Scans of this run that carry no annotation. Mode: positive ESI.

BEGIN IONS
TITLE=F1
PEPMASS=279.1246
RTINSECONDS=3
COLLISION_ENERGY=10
77.9423 284
107.0691 267
130.9678 249
155.0956 497
157.0389 338
201.0663 333
201.0724 999
234.8937 444
251.8528 249
252.0817 391
END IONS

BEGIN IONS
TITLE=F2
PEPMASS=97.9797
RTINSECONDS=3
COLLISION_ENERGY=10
52.4790 999
71.9707 749
94.8372 749
96.4440 749
END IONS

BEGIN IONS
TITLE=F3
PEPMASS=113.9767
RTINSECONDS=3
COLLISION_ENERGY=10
53.0696 823
76.9281 999
END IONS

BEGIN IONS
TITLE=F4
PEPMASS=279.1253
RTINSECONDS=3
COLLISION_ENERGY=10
51.0200 135
103.1325 97
110.1366 90
131.9435 161
158.0192 97
160.9971 116
173.9890 161
184.2371 103
200.0543 96
201.0725 251
201.2584 148
218.8989 129
227.8749 116
227.9542 116
279.1240 999
END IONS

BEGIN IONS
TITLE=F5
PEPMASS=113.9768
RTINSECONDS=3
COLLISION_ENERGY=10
53.0136 937
55.0527 937
55.6734 937
58.4236 905
61.4408 937
65.5683 874
71.7095 874
98.1321 999
99.7314 999
107.1965 874
END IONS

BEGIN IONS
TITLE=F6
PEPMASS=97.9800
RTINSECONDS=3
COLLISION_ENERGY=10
51.6950 842
66.2789 999
72.5408 902
73.0427 842
79.8095 842
END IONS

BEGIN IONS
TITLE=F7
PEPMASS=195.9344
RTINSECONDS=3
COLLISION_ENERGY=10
66.0860 932
70.9546 999
115.0329 932
118.9368 932
120.9574 999
140.9654 999
END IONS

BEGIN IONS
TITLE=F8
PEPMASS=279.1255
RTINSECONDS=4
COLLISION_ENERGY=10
98.9441 149
129.0496 233
201.0708 707
202.8827 140
236.9705 214
245.0475 130
279.1223 999
279.1291 657
END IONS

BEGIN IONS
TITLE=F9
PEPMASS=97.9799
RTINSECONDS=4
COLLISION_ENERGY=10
84.9919 999
89.9337 874
END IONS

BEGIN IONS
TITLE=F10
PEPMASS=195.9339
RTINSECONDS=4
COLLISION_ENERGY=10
60.9922 346
113.9541 392
156.9801 999
156.9843 530
169.8003 346
186.8392 346
END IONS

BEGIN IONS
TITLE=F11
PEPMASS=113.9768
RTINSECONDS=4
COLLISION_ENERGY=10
59.2501 933
89.9296 933
103.5032 999
END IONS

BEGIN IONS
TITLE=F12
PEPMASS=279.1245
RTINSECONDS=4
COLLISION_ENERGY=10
72.9471 135
130.9803 94
133.9915 171
155.1001 200
158.0595 100
201.0694 500
247.2704 112
279.1223 999
END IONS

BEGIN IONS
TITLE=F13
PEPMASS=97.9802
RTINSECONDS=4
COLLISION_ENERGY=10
82.7224 932
95.2915 999
END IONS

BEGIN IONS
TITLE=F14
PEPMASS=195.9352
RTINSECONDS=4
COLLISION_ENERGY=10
60.7347 576
82.4780 504
92.2512 540
97.5413 504
113.9770 648
156.9745 374
156.9809 999
END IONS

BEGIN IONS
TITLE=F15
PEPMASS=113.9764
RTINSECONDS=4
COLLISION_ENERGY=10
98.3005 856
98.3156 999
END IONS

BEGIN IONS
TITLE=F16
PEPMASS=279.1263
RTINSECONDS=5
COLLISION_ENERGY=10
157.9187 344
168.8989 999
201.0703 540
267.9750 246
279.1254 464
END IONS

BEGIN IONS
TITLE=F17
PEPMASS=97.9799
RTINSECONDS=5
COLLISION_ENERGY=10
67.8799 937
83.2260 937
84.4147 999
88.8881 874
END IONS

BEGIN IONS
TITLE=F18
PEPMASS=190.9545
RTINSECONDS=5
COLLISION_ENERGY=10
63.9493 999
89.5695 993
173.6345 932
END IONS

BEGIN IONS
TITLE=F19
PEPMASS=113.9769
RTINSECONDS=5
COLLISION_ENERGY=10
70.6827 999
75.3238 999
79.1781 932
81.2134 999
91.4876 932
111.8195 979
END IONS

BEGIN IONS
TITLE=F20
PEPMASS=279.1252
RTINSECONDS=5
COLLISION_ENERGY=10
67.0385 565
201.0718 695
203.0732 275
262.0240 232
279.1222 999
END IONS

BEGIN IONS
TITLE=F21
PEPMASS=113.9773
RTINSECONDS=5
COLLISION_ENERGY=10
61.1724 368
65.2192 420
67.7496 447
73.3961 368
79.0557 368
79.7511 999
90.7460 368
92.2386 394
103.2302 394
END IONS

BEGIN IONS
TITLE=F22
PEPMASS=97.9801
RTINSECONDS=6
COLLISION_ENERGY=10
53.9376 999
62.8755 999
68.4232 999
END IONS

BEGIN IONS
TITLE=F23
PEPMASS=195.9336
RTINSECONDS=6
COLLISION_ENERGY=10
66.8614 375
136.9481 999
END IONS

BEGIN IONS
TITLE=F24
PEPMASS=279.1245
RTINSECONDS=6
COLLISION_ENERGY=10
98.9856 70
125.8366 52
158.0381 56
183.0588 219
201.0693 588
202.0684 104
203.0774 143
211.9168 56
213.9098 108
279.1265 999
END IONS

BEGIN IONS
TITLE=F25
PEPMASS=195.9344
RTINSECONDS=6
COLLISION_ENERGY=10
53.9192 699
157.9798 999
160.0962 749
179.0879 799
END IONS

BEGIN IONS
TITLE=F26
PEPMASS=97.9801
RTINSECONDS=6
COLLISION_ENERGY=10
51.2638 999
END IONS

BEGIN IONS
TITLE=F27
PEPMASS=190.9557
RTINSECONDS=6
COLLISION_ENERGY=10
132.9198 999
135.0083 555
164.1390 518
180.8943 518
END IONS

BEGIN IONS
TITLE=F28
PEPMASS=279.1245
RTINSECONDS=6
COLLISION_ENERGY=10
128.0774 133
150.9887 275
201.0683 782
202.0715 216
279.1242 999
END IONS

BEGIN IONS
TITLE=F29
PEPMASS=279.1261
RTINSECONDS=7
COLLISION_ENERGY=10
64.9247 80
91.1205 246
92.0917 80
94.9664 80
164.9563 75
171.0552 117
182.0986 117
183.0569 160
196.8900 107
198.9088 128
202.0728 198
248.0382 176
279.1249 999
END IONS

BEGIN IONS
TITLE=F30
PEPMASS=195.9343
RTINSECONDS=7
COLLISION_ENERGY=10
69.1400 874
73.2155 999
75.1913 874
82.9758 937
85.6037 937
95.3435 874
119.5023 937
128.4575 874
162.8103 874
END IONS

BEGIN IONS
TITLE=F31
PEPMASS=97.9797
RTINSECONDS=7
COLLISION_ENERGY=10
58.5788 937
81.8995 999
END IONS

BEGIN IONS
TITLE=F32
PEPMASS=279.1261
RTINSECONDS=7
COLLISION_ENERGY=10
52.9309 227
72.0875 242
106.0775 999
167.9003 227
172.0055 288
172.8808 288
173.0678 923
201.0678 484
213.9167 227
248.0554 227
271.2184 212
279.1231 482
END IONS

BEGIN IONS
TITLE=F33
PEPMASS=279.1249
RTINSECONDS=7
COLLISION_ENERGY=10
117.0443 117
125.9078 265
130.8955 312
131.9325 109
137.9826 297
201.0662 554
202.0733 203
203.0763 382
211.9177 382
249.0181 242
262.8537 117
279.1219 999
END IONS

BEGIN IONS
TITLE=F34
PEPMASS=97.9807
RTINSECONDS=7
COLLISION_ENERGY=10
58.3001 999
61.9242 999
82.0222 999
85.1794 874
END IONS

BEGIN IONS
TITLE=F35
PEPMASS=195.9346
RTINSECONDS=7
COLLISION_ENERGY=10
72.0282 382
136.9362 358
138.9676 669
152.8970 358
156.9766 242
156.9820 999
END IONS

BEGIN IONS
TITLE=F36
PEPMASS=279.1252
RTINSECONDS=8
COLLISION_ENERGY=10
91.0628 199
98.8582 186
148.1368 386
196.8826 266
201.0677 999
202.0715 373
208.1926 373
213.9090 200
227.9014 333
234.9165 200
256.1173 226
265.1927 386
279.1291 320
END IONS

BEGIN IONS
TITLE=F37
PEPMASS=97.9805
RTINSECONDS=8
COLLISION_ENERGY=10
78.2706 999
80.8035 999
89.9378 937
90.9835 999
END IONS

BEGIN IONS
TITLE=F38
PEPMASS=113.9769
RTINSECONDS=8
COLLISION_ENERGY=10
56.1558 551
68.4714 517
100.8631 482
111.0445 551
113.9779 999
END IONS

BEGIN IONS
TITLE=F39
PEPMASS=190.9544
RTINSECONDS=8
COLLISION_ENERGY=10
51.7799 535
54.8188 571
72.8420 500
73.3309 535
95.0962 571
106.4066 999
112.2222 589
117.7705 500
140.7977 500
END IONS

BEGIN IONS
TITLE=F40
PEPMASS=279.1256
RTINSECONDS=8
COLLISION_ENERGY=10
56.9271 181
133.0541 531
178.1942 181
183.0582 278
201.0692 999
202.0684 229
217.0234 350
254.9558 278
262.0490 470
267.8205 229
279.1290 918
END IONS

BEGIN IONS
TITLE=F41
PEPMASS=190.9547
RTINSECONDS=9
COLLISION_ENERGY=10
55.9510 389
74.0807 815
97.1217 394
108.9509 394
133.1730 368
144.9356 394
170.9386 999
175.9406 552
END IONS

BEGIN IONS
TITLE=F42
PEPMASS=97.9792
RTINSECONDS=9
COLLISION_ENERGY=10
52.9216 999
54.2972 937
55.0338 874
85.9801 999
92.6683 874
END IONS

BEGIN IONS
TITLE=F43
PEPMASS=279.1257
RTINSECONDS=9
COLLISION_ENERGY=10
73.0557 235
84.9698 323
123.0136 292
129.0701 206
133.0371 294
159.1266 206
173.8161 279
178.1505 411
188.9599 514
201.0703 999
211.1808 323
212.0146 206
213.9123 250
271.7069 220
279.1262 381
END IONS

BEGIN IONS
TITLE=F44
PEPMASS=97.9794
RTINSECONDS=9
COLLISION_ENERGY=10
69.4020 937
71.3915 999
77.9220 874
91.0836 874
END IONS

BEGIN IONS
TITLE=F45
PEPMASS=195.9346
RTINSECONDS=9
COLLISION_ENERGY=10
60.0816 194
138.9435 208
138.9657 999
162.1444 222
176.9514 458
END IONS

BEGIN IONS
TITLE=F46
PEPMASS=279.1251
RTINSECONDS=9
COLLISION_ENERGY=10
84.0332 92
84.9273 92
104.9804 159
131.0378 110
145.1908 92
171.0618 208
190.8980 116
199.8798 123
201.0724 202
202.0746 184
247.8214 86
279.1252 999
END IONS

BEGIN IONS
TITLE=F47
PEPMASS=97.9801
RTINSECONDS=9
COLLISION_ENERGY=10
62.5017 932
77.3946 999
END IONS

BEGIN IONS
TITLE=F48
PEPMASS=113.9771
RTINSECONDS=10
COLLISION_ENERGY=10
86.9066 187
96.4485 999
99.3261 200
END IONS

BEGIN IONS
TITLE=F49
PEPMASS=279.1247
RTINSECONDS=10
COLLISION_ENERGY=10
118.9751 214
126.0108 125
154.8915 232
198.9489 277
201.0705 259
210.1571 303
238.8958 232
279.1247 999
END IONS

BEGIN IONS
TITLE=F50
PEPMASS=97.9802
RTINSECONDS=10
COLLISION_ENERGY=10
67.6827 994
82.2476 999
END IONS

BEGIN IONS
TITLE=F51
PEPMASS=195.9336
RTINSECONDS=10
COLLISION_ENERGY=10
56.7388 999
61.1066 789
84.1668 736
96.7874 736
105.7927 787
136.9370 789
140.4763 789
170.8465 789
END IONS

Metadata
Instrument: Waters SYNAPT G2-S
